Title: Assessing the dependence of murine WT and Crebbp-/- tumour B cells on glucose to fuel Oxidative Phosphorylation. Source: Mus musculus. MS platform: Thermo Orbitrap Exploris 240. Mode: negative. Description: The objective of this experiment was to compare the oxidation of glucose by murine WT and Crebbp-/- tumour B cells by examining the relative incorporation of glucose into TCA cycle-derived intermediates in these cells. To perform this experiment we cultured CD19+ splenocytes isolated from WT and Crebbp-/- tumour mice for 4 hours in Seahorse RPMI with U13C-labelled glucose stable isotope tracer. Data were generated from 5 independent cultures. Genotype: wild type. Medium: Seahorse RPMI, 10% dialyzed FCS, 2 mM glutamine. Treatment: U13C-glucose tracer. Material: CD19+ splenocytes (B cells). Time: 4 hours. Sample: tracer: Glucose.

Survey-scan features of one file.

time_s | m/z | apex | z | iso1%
678 | 270.889 | 5.2e4 | - | -
680 | 411.090 | 8.3e4 | - | -
683 | 117.929 | 3.0e5 | - | -
683 | 192.911 | 2.6e5 | - | -
683 | 273.883 | 1.8e5 | - | -
683 | 216.854 | 1.4e5 | - | -
683 | 114.934 | 1.4e5 | - | -
683 | 196.903 | 1.2e5 | - | -
683 | 274.880 | 7.5e4 | - | -
684 | 350.860 | 1.5e5 | 1 | 25
684 | 176.942 | 8.2e4 | - | -
684 | 196.905 | 5.7e4 | - | -
685 | 162.960 | 5.8e4 | - | -
688 | 227.092 | 3.5e4 | - | -
691 | 243.087 | 3.6e4 | - | -
692 | 193.026 | 7.9e4 | - | -
692 | 215.092 | 3.5e4 | - | -
695 | 117.929 | 5.1e5 | - | -
695 | 192.911 | 4.4e5 | - | -
695 | 273.883 | 3.0e5 | - | -
695 | 217.854 | 2.5e5 | - | -
695 | 114.934 | 2.3e5 | - | -
695 | 196.903 | 2.1e5 | - | -
695 | 350.860 | 2.1e5 | 1 | 26
695 | 118.918 | 1.0e5 | - | -
695 | 183.913 | 9.8e4 | - | -
695 | 274.880 | 8.4e4 | - | -
695 | 270.889 | 7.4e4 | - | -
695 | 316.889 | 5.8e4 | - | -
695 | 176.895 | 5.5e4 | - | -
695 | 428.838 | 4.4e4 | - | -
695 | 310.902 | 4.0e4 | - | -
695 | 290.894 | 3.8e4 | - | -
696 | 193.026 | 6.4e4 | - | -
699 | 118.927 | 1.2e5 | - | -
699 | 194.900 | 3.3e4 | - | -
700 | 196.904 | 7.3e4 | - | -
702 | 164.035 | 4.6e4 | - | -
703 | 193.026 | 6.7e4 | - | -
705 | 185.046 | 3.9e4 | - | -
707 | 81.046 | 6.2e5 | - | -
707 | 209.009 | 3.1e4 | - | -
708 | 117.929 | 5.9e5 | - | -
708 | 114.934 | 2.7e5 | - | -
708 | 196.903 | 1.7e5 | - | -
708 | 118.927 | 1.5e5 | - | -
708 | 196.910 | 9.5e4 | - | -
708 | 118.918 | 8.2e4 | - | -
710 | 258.891 | 6.3e4 | - | -
710 | 208.935 | 5.0e4 | - | -
711 | 78.959 | 3.0e5 | - | -
711 | 313.931 | 5.2e4 | - | -
712 | 235.954 | 8.9e4 | - | -
712 | 236.921 | 4.8e4 | - | -
715 | 201.077 | 4.8e4 | - | -
717 | 165.058 | 8.1e4 | - | -
717 | 293.176 | 5.3e4 | - | -
718 | 347.987 | 4.0e4 | - | -
720 | 96.977 | 1.1e5 | - | -
721 | 239.140 | 2.1e5 | - | -
723 | 216.934 | 3.4e4 | - | -
725 | 114.934 | 9.7e4 | - | -
726 | 355.098 | 3.3e4 | - | -
728 | 170.082 | 3.6e4 | - | -
729 | 343.063 | 7.3e4 | - | -
731 | 226.108 | 3.6e4 | - | -
731 | 155.947 | 3.1e4 | - | -
736 | 112.937 | 3.0e4 | - | -
738 | 192.911 | 3.3e5 | - | -
738 | 117.929 | 3.2e5 | - | -
738 | 196.903 | 1.6e5 | - | -
738 | 273.883 | 1.6e5 | - | -
738 | 114.934 | 1.5e5 | - | -
738 | 350.860 | 1.0e5 | - | -
738 | 118.927 | 8.5e4 | - | -
738 | 118.918 | 6.1e4 | - | -
738 | 274.880 | 5.1e4 | - | -
740 | 162.960 | 7.1e4 | - | -
740 | 193.026 | 4.1e4 | - | -
744 | 165.058 | 6.6e4 | - | -
745 | 272.883 | 4.6e5 | - | -
745 | 117.929 | 3.0e5 | - | -
745 | 114.934 | 1.3e5 | - | -
745 | 196.905 | 4.3e4 | - | -
750 | 154.947 | 2.5e5 | - | -
750 | 232.925 | 1.9e5 | - | -
752 | 81.046 | 5.8e5 | - | -
752 | 169.098 | 3.2e5 | - | -
752 | 173.958 | 1.4e5 | - | -
752 | 174.955 | 9.6e4 | - | -
752 | 118.051 | 3.7e4 | - | -
754 | 384.192 | 4.7e4 | - | -
754 | 271.081 | 3.0e4 | - | -
755 | 173.104 | 6.3e5 | 1 | 7
755 | 195.086 | 9.3e4 | - | -
755 | 293.063 | 5.0e4 | - | -
755 | 233.924 | 3.4e4 | - | -
755 | 315.045 | 3.0e4 | - | -
756 | 131.083 | 5.7e4 | - | -
756 | 235.079 | 4.3e4 | - | -
